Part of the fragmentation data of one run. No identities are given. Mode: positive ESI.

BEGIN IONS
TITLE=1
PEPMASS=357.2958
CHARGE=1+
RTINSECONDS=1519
115.0374 12
135.1150 12
227.9223 12
247.2386 17
265.2489 15
267.9640 31
287.0028 19
316.8537 100
326.8488 22
339.2846 11
END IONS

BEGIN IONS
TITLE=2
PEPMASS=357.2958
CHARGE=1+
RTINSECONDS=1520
115.1236 17
133.0232 6
227.1722 8
245.0865 39
247.2724 20
265.2049 94
283.2285 66
297.1744 10
339.2457 100
340.2138 9
END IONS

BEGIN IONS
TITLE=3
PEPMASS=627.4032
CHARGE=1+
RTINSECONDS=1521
219.1223 70
295.2148 19
341.3165 100
353.3600 11
397.2675 14
439.4406 18
560.8402 21
565.5854 15
609.4357 55
610.5396 27
END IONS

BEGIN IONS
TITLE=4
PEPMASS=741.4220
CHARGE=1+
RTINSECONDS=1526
146.9794 76
184.0704 37
219.1709 100
220.1749 62
311.2885 35
522.3272 36
535.5023 27
550.2748 31
681.4706 51
741.4214 59
END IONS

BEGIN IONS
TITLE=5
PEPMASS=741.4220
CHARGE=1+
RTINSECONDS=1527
220.1090 2
522.3337 5
659.3129 3
681.4503 24
682.5699 12
683.3920 4
722.6936 3
723.4963 6
724.6266 3
741.4270 100
END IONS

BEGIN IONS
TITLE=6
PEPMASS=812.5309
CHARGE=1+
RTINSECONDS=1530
207.9168 96
454.1915 9
605.5680 100
627.5889 47
645.5781 9
714.6028 65
725.5878 97
752.4087 27
753.6083 11
794.6830 18
END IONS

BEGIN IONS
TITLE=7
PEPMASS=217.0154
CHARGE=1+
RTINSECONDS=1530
111.0425 14
114.0899 11
120.9803 5
138.9908 14
155.0680 46
157.0943 5
173.0783 24
177.0059 33
187.0013 9
217.0149 100
END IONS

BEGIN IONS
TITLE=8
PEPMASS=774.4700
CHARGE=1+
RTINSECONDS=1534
184.0366 100
185.1213 25
462.5258 11
556.4467 14
678.4813 10
718.6311 11
731.7317 12
732.8092 11
756.5331 24
757.6449 20
END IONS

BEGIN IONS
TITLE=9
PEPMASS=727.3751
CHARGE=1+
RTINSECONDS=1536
471.1878 17
606.4502 15
628.5989 46
642.2716 16
667.5157 86
668.4861 80
669.5798 100
708.8469 42
709.5682 39
710.4160 24
END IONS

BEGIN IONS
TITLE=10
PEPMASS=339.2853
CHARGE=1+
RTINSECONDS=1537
95.0844 65
97.1000 43
109.0998 41
111.1154 20
121.0996 46
123.1152 20
135.1150 39
149.1303 25
265.2487 19
339.2870 100
END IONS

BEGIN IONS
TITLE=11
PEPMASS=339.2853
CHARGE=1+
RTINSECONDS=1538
111.0956 7
121.1292 7
129.0488 6
135.1193 13
247.1767 40
265.2119 100
283.2437 22
303.3415 10
321.2495 41
322.2322 8
END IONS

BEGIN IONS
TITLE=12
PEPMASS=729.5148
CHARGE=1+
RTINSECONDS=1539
631.5298 26
644.4336 28
667.4639 22
669.4075 62
670.6223 54
671.6353 87
693.6880 20
701.6001 19
711.4221 100
712.4427 68
END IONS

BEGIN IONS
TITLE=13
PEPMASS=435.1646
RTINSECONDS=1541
98.9830 44
130.0845 6
165.0288 12
183.0391 63
208.9503 5
210.9471 16
212.9438 6
228.9992 100
379.1021 18
435.1630 19
END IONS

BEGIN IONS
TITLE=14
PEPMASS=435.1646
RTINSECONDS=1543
182.9981 8
210.8867 6
228.9208 100
320.8787 17
322.9199 54
324.9048 17
379.0890 90
417.3141 8
END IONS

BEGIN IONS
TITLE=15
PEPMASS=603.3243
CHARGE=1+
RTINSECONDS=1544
95.0844 16
97.1000 9
109.0997 13
121.0995 8
135.1151 9
183.0391 22
228.9991 58
379.1016 20
435.1632 100
516.3046 7
END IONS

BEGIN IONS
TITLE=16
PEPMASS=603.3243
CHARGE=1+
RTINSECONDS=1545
435.1854 64
545.2916 100
585.4272 7
END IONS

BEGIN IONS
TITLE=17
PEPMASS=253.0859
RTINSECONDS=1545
108.9253 78
109.0999 14
116.9666 60
126.9355 15
132.9612 22
150.9544 17
168.9818 100
195.0336 44
229.9205 69
239.9161 16
END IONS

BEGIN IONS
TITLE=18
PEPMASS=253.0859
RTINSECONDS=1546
151.1840 8
169.0362 7
174.7898 7
189.2019 6
193.0263 33
194.9926 100
197.2349 8
210.9741 74
217.1617 23
235.2271 89
END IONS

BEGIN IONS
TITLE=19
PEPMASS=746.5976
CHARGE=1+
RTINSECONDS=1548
183.9696 100
339.3613 5
399.2600 5
547.3955 7
561.6675 4
569.4056 5
605.6271 33
711.3007 4
728.5453 12
729.6189 12
END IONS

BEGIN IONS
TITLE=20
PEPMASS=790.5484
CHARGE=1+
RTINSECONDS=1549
605.6265 100
649.7736 4
772.5560 10
773.5515 24
790.5469 19
END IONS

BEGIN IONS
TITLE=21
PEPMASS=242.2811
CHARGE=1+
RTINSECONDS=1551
111.1187 10
137.9936 17
142.0107 12
168.1364 12
179.1402 16
184.1089 41
185.0543 31
206.9957 25
224.1722 100
225.1821 85
END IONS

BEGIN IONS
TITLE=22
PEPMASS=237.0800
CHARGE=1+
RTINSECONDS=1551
116.9665 80
134.9768 11
195.0334 100
237.0804 7
END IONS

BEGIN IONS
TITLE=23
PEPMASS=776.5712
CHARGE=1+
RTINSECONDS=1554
184.0057 27
570.3030 11
591.7048 100
681.5339 9
713.2051 9
718.2944 9
732.8477 12
757.9072 10
759.5219 13
767.4236 8
END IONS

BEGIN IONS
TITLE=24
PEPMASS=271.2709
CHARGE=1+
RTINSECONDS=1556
158.1517 6
159.1469 100
229.9196 5
230.9232 7
231.9182 30
241.9139 8
END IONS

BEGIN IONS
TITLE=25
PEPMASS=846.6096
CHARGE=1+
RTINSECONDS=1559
562.3782 4
564.3536 8
661.6512 100
759.5192 14
828.4498 5
829.7262 4
END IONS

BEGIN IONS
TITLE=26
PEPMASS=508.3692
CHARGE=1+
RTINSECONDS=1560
104.1363 19
181.0870 21
183.9751 14
240.0690 63
367.4014 19
421.3078 21
445.4062 13
449.3345 13
490.3215 100
491.2323 28
END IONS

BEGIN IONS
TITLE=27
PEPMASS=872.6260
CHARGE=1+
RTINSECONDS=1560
101.0562 7
112.9009 7
113.0064 7
184.0706 100
330.2207 7
582.8134 8
654.8352 7
687.6143 28
766.0693 7
785.4302 15
END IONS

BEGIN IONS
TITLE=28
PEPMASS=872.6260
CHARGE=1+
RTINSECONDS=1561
687.7290 100
785.5557 11
854.5013 8
855.6101 7
END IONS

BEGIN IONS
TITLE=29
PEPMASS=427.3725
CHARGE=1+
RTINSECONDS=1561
101.0585 73
111.0426 100
129.0529 38
324.3227 9
371.1149 11
END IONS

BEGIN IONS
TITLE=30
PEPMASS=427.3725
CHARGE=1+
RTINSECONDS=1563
129.0016 14
269.1537 100
287.1689 25
409.3027 9
END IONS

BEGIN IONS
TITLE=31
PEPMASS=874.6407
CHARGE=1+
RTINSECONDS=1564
590.3542 6
687.6849 7
688.9742 4
689.6680 100
690.6506 5
754.7224 4
787.5559 18
856.4937 13
857.7371 9
858.7169 5
END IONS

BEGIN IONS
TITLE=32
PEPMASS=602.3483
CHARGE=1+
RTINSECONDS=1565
166.0201 26
219.1713 17
241.1530 3
384.1844 24
602.3475 100
END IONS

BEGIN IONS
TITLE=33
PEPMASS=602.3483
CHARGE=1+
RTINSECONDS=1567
165.9101 25
219.1333 4
241.1432 5
384.1466 100
END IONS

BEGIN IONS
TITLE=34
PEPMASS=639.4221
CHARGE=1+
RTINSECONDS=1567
354.1865 9
355.1883 7
380.3113 9
394.0836 10
395.0875 7
526.1738 14
527.1776 38
582.2349 24
583.2373 100
583.3187 6
END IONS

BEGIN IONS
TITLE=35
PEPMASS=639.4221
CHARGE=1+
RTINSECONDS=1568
380.3137 6
582.0953 22
583.2260 100
621.2228 5
END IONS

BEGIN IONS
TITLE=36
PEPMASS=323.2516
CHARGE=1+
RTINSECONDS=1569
210.8630 38
211.9172 9
212.8723 12
261.1599 11
263.1841 10
264.9025 12
281.0787 10
287.1910 10
295.0884 10
305.2387 100
END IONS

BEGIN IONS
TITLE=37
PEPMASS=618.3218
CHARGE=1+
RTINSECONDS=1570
400.2589 33
513.3652 16
533.2954 22
535.0452 21
562.3794 66
573.4535 18
574.3815 34
588.6865 27
600.4757 100
601.4581 47
END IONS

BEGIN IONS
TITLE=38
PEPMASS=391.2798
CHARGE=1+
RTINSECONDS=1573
71.0395 7
113.1235 26
148.9593 75
166.9723 16
251.1211 12
261.0582 22
279.1215 100
373.4165 16
END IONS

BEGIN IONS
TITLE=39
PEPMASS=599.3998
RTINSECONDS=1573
219.1712 91
220.1746 100
221.1776 43
END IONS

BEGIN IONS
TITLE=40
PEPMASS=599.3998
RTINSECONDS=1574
219.1130 80
220.1118 100
221.1953 29
526.3637 9
581.5822 11
582.3864 35
END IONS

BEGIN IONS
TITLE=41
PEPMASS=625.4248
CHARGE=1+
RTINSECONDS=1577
406.2765 37
407.2990 96
437.2152 61
440.4109 24
443.3708 35
565.2913 50
567.4739 61
587.0553 30
607.4107 100
608.4448 24
END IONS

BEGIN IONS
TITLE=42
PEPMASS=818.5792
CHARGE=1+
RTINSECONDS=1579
183.9678 23
578.0355 10
633.0293 14
633.6539 100
731.5094 65
732.3040 11
733.2635 12
782.6766 21
800.7412 31
801.7598 17
END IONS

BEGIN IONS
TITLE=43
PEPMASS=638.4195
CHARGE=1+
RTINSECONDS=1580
393.0802 5
394.0865 8
525.1705 9
526.1757 30
581.2299 9
582.2368 100
END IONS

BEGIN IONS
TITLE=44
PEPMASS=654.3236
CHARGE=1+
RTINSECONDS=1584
435.8250 4
451.2431 5
569.4890 8
598.4345 4
636.5005 17
637.3755 100
END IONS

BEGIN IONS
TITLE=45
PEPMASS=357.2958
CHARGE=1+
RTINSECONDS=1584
95.0844 23
109.0996 22
115.0374 70
121.0994 47
135.1150 34
227.9218 43
247.2384 24
267.9649 28
287.0027 32
316.8535 100
END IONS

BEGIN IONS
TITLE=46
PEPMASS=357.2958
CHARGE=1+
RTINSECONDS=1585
115.0014 23
133.0583 17
227.1930 10
245.2453 68
247.2509 22
265.1826 100
267.7451 9
283.2555 68
339.3213 80
340.3355 17
END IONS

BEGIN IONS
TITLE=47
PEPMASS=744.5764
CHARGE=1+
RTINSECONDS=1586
183.9961 11
503.2982 4
603.5286 11
726.5026 7
727.6025 100
END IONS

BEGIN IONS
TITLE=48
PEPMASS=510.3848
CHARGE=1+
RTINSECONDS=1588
104.0954 52
184.0414 13
240.0615 8
241.1148 9
433.3323 14
449.2545 11
451.4219 9
492.2920 39
493.3898 100
501.9965 7
END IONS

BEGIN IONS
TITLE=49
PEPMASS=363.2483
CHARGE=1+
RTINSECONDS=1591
95.0843 5
109.0998 9
133.0841 6
149.0212 100
157.0992 7
222.9715 5
251.0431 6
251.1757 6
307.0992 5
322.8465 7
END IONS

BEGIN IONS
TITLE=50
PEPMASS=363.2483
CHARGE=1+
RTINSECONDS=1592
99.1033 30
148.9887 15
247.0453 100
265.2254 33
303.2725 5
327.2651 5
345.2148 21
END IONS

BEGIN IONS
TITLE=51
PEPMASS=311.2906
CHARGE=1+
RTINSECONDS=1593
169.0992 10
179.1536 9
199.1779 9
233.1339 20
251.2062 19
255.2993 17
265.3334 18
275.2998 23
283.2942 17
293.2431 100
END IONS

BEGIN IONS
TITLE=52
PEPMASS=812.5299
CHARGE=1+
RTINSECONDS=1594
207.8890 100
605.6487 81
627.6149 55
645.5837 7
714.5497 42
725.4661 89
752.3468 14
753.7058 14
794.4694 13
795.4014 8
END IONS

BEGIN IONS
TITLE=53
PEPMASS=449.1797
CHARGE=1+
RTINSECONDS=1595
117.0085 100
147.0186 47
149.0341 13
165.0288 28
179.0443 14
197.0545 12
213.0044 17
243.0149 83
361.0915 13
417.1532 16
END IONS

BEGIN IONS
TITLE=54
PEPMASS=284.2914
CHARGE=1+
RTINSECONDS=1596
192.2010 8
207.1312 6
212.1715 8
239.1152 19
242.1707 12
248.2544 24
249.2107 10
256.2496 12
266.2829 100
267.2522 21
END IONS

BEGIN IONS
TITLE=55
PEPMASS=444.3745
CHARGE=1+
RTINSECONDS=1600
297.3557 22
311.3267 31
323.2135 17
325.3286 21
342.3547 16
386.3893 17
398.4901 19
426.3995 100
427.2379 38
435.7769 16
END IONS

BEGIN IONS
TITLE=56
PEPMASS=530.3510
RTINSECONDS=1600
104.1059 24
471.2782 100
530.3508 20
END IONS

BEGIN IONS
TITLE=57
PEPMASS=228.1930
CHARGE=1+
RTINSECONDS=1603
175.0980 32
193.0962 86
210.0951 14
211.0959 100
END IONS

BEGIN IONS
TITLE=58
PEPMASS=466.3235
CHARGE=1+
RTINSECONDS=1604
294.3117 100
312.3219 38
392.2873 11
448.3123 14
466.3221 12
END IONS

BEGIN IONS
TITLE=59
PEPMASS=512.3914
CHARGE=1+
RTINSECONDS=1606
104.1059 100
105.1091 37
106.1094 4
124.9984 9
184.0709 30
185.0745 13
186.0753 8
512.3909 14
END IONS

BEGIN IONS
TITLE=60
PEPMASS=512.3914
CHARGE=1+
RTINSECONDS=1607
105.0608 37
106.1472 16
327.1696 15
427.2475 19
434.1625 30
435.2170 64
452.4223 18
453.4367 15
494.3535 100
495.3480 75
END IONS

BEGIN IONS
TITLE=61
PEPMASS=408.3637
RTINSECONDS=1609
150.0868 7
164.1026 8
178.1182 15
206.1481 10
221.1723 32
248.1594 16
250.1747 100
266.1696 34
323.9215 7
390.2972 8
END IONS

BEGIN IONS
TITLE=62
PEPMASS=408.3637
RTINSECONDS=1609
220.1395 13
221.1502 84
222.2477 22
249.2304 35
250.0936 100
266.1924 64
362.2948 71
390.3333 59
391.2407 21
406.2275 22
END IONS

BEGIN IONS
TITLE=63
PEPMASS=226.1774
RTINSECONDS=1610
173.0895 27
191.0829 28
208.1143 100
209.1067 70
END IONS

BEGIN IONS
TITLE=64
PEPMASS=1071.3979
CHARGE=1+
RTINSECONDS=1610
287.1037 8
304.9355 16
347.0778 15
433.1134 76
479.0729 41
497.0851 7
511.0991 100
529.1087 8
END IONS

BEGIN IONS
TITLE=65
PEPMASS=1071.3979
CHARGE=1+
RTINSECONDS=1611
433.1680 15
511.1553 60
567.2760 68
927.3340 5
959.3147 49
960.0269 5
983.3683 15
1013.7089 6
1015.2981 100
1035.4310 4
END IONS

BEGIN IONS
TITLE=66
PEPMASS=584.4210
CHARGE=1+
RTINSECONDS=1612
104.1057 100
184.0707 25
584.4201 36
END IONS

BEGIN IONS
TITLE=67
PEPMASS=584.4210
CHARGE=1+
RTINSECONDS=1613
219.1742 44
220.1443 24
229.1203 24
311.2673 46
371.2567 46
524.4238 22
525.3897 45
566.4385 77
567.4357 100
575.6464 23
END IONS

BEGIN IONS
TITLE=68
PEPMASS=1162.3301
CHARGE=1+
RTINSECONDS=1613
335.8899 29
378.0318 29
395.8643 19
405.9848 14
438.0055 14
524.0428 55
570.0050 80
600.0203 7
601.0323 7
602.0292 100
END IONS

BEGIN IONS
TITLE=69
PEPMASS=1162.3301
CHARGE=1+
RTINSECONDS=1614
524.1934 6
569.9462 6
600.0428 5
601.1031 6
602.0515 79
656.1578 5
657.2422 17
658.1273 100
1079.3236 23
END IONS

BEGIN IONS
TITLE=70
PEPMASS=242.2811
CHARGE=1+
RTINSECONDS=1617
152.1131 5
167.1122 6
183.0049 8
196.1817 8
200.0427 7
224.2734 36
225.0820 100
END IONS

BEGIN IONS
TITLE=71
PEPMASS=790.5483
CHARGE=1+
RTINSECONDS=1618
184.1288 9
605.6987 100
692.6251 4
731.5931 15
746.5356 4
772.7729 7
773.7218 10
END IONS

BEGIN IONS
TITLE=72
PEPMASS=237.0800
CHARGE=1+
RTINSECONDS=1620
116.9666 100
134.9768 11
195.0334 70
END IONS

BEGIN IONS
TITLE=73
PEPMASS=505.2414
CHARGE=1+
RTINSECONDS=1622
409.2588 28
417.1267 20
427.3504 15
449.2712 24
460.2982 32
462.1685 13
473.3095 100
487.3476 29
488.2761 35
489.1101 27
END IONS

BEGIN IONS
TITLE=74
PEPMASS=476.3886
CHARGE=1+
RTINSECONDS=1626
133.0844 22
177.1097 6
222.9726 6
223.9750 29
224.9754 47
309.2746 100
473.1871 5
474.2010 9
END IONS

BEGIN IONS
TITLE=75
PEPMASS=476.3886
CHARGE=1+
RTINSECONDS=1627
458.1261 10
459.3051 100
END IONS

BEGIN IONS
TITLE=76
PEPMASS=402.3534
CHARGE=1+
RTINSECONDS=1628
98.0952 8
116.1055 6
156.1362 28
174.1465 100
269.2440 78
283.2592 8
402.3527 27
END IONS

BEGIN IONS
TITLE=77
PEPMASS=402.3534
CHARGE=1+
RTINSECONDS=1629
156.1497 6
174.0860 41
269.1628 100
283.2712 11
384.3130 12
385.1622 6
END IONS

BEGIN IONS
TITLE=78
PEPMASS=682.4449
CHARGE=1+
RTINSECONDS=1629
133.0841 22
177.1093 8
353.1826 27
525.2119 7
581.2718 46
637.3323 100
END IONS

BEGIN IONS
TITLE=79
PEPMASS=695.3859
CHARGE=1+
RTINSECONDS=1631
184.0708 8
353.1829 17
525.2068 5
581.2700 43
637.3320 100
695.3774 8
END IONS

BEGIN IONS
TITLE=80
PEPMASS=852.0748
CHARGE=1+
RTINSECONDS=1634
577.6010 4
667.6154 9
689.4353 4
765.5648 8
790.6024 5
791.4432 7
793.6926 19
809.5629 4
833.5127 4
834.9535 100
END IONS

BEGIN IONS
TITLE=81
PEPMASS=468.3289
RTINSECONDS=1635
294.3116 54
295.3149 38
296.3182 100
312.3217 23
313.3249 20
314.3283 52
393.2913 5
394.2927 17
450.3184 53
468.3292 58
END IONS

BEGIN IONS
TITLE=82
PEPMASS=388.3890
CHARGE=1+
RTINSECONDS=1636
119.0840 100
268.2961 21
388.3885 23
END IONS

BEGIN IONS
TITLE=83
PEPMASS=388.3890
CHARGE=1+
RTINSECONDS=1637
119.0770 36
259.1242 54
268.3314 100
315.1783 78
330.1240 6
352.2194 7
370.3454 37
371.2963 74
END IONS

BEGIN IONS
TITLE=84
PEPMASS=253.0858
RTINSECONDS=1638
108.9252 43
116.9665 32
132.9614 18
150.9539 18
168.9818 100
192.9998 23
195.0333 41
211.0275 17
229.9207 55
239.9160 14
END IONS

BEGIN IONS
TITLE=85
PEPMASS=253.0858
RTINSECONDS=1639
59.0253 26
168.9871 7
192.9577 34
194.9655 100
207.2253 15
209.0822 5
210.9302 59
217.2235 16
235.1344 79
236.2161 6
END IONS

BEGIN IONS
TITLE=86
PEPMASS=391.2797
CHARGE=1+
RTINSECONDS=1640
71.0837 8
113.0464 33
148.9817 85
166.9857 23
261.0389 20
279.1057 100
355.2959 4
373.3446 13
391.2796 7
END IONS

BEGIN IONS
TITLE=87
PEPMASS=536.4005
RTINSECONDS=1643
104.1058 100
149.0428 7
184.0708 11
281.0475 12
299.0576 14
415.0312 9
536.4000 87
END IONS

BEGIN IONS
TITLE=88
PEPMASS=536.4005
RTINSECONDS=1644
281.0075 19
476.2558 11
477.3264 15
503.1317 26
519.0649 100
520.1676 9
END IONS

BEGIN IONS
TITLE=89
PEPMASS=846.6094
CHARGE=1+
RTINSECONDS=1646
639.5464 5
661.6395 100
713.4207 5
759.4823 8
785.4977 5
787.7003 13
788.3086 9
789.1683 6
828.7007 13
829.7236 6
END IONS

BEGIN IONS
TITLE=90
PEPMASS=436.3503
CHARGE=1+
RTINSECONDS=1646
98.9829 4
124.9981 25
184.0706 24
436.3485 100
END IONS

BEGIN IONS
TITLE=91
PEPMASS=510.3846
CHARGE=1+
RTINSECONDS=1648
104.1057 100
184.0707 16
449.2346 5
510.3839 41
END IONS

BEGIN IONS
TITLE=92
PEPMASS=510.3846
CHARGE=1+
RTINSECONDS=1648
104.0578 30
167.8946 6
184.0407 8
433.3218 4
449.2153 100
450.2475 5
452.1901 5
492.4462 17
493.4251 17
END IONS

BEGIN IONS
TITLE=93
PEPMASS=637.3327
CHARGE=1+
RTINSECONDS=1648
165.0288 14
241.0591 7
297.1209 12
353.1829 100
393.0812 4
525.1513 6
525.2149 22
581.1993 9
581.2769 85
637.3334 84
END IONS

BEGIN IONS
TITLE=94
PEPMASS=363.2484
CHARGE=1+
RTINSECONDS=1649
149.0213 100
322.8484 8
END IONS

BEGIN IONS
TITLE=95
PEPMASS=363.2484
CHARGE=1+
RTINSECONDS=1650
99.0867 24
148.9640 21
247.0212 100
265.1097 12
345.2518 6
END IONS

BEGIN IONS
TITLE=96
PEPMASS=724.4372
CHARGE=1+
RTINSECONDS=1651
361.2475 11
364.3153 11
626.6641 12
637.3265 100
664.4648 7
666.3756 7
680.5990 7
681.5719 12
706.6367 15
707.5865 8
END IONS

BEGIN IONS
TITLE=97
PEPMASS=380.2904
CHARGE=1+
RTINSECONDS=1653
212.1041 2
268.1662 16
324.2281 12
380.2897 100
END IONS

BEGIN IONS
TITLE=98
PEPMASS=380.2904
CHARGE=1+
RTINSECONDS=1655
212.1402 4
268.1537 100
324.2327 74
362.3144 12
363.2099 5
END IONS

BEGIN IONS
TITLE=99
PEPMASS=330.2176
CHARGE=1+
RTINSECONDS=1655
98.9828 6
130.0849 6
265.9376 10
270.2390 20
282.3134 4
294.3126 8
304.9377 5
312.3219 100
320.8499 6
END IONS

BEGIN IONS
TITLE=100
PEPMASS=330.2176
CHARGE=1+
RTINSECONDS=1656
267.1923 4
270.2596 27
272.0538 6
286.1657 4
294.2586 4
312.2851 100
313.0165 17
END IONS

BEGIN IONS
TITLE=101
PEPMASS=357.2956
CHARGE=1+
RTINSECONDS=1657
115.0376 28
227.9222 10
265.9388 4
267.9642 36
279.9531 6
287.0031 14
298.8422 4
316.8542 100
317.8573 5
326.8494 20
END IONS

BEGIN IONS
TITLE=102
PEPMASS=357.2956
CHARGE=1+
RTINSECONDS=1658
113.0975 11
115.0248 35
132.9435 22
227.0823 14
245.1598 100
265.3156 14
283.2128 9
297.1657 6
339.1815 40
340.1349 10
END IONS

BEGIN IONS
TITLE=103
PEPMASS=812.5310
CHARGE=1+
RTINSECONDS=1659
207.9447 56
605.6637 61
627.5694 46
645.5838 12
714.6838 41
725.5304 100
727.7316 5
752.3826 11
753.5665 22
794.7053 9
END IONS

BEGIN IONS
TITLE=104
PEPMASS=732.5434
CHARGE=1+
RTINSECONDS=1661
184.0182 100
547.4325 6
647.3882 6
672.3907 6
674.5354 6
676.3239 7
696.4318 4
697.4973 10
714.4821 13
715.5227 19
END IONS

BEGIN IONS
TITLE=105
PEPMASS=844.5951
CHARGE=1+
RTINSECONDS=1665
659.6952 100
702.7367 5
755.7418 5
757.5426 7
781.4963 5
783.0269 6
785.6957 7
826.5591 37
835.2493 9
844.5973 19
END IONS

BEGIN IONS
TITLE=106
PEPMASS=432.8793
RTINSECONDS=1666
208.9123 6
210.9883 8
311.2917 11
312.3585 5
313.3016 5
319.0190 11
320.9055 100
322.8659 70
377.1326 5
415.3376 9
END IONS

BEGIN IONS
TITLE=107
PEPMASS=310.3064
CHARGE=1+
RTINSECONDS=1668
228.2290 48
310.3049 100
END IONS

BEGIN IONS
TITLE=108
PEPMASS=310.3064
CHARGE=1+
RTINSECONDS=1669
121.0850 11
204.2343 10
222.2354 10
228.2662 53
250.0012 12
266.0754 15
282.2488 8
288.2430 11
292.3150 100
293.1848 24
END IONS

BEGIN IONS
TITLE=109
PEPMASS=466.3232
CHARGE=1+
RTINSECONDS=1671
155.0083 4
294.3116 100
312.3217 42
392.2870 12
448.3122 20
466.3221 21
END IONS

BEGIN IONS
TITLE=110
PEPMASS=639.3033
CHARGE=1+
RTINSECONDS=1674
337.1238 5
393.1763 6
394.2567 12
395.2288 17
526.3562 6
527.1818 17
582.3875 30
583.2819 100
621.3986 8
630.6181 24
END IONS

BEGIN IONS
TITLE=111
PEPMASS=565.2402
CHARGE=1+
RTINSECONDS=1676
159.0781 7
215.1397 16
223.0485 32
271.2016 22
279.1105 23
335.1726 10
377.0863 15
453.1163 17
509.1776 17
565.2394 100
END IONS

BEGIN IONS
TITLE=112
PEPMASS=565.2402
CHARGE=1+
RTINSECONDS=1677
215.1486 5
241.1522 5
271.1859 14
279.0590 8
335.1679 26
371.0606 9
453.2042 9
509.2143 100
547.4254 8
548.3831 6
END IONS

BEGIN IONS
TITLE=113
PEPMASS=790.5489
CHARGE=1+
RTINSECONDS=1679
591.4842 13
605.6410 100
703.5447 7
705.2833 4
731.5667 23
734.4683 6
747.5833 5
772.4702 9
773.5515 13
781.4489 6
END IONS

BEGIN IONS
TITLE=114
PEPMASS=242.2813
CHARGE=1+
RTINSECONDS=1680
94.9687 9
98.1168 10
127.0110 9
182.0911 11
182.9526 14
197.0571 8
207.1951 22
210.2010 10
224.2221 100
225.2019 55
END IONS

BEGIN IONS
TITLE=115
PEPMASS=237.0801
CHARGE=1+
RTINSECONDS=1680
116.9666 78
134.9769 10
195.0335 100
237.0804 7
END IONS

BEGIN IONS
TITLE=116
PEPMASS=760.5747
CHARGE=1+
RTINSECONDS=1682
183.9686 100
281.0388 4
504.3257 6
505.2128 7
525.3654 9
575.5356 12
631.3450 8
675.1938 4
742.5431 6
743.5919 13
END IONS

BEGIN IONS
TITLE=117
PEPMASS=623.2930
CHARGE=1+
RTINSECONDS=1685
341.3466 29
423.1779 23
441.3770 24
552.2432 28
563.3860 59
564.2214 30
578.8322 23
580.2185 24
605.3159 100
606.4365 21
END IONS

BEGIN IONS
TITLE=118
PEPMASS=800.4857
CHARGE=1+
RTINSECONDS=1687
183.9966 100
593.6120 18
697.1710 14
713.7781 15
740.4176 19
741.7533 20
742.4951 26
757.4808 16
782.5239 16
783.6869 18
END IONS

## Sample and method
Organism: Homo sapiens
Instrument: LTQ Orbitrap Velos
Run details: extract: MPLEx chloroform/methanol, organic phase (lipids); material: cultured lung cells, lipid extract; treatment: mock infection; time: 24 h; method: lipidomics LC-MS/MS, positive mode, C18 column, LTQ Orbitrap Velos; strain: Calu-3
Data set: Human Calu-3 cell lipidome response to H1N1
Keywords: omics, lipidomics, H7N9
Accession: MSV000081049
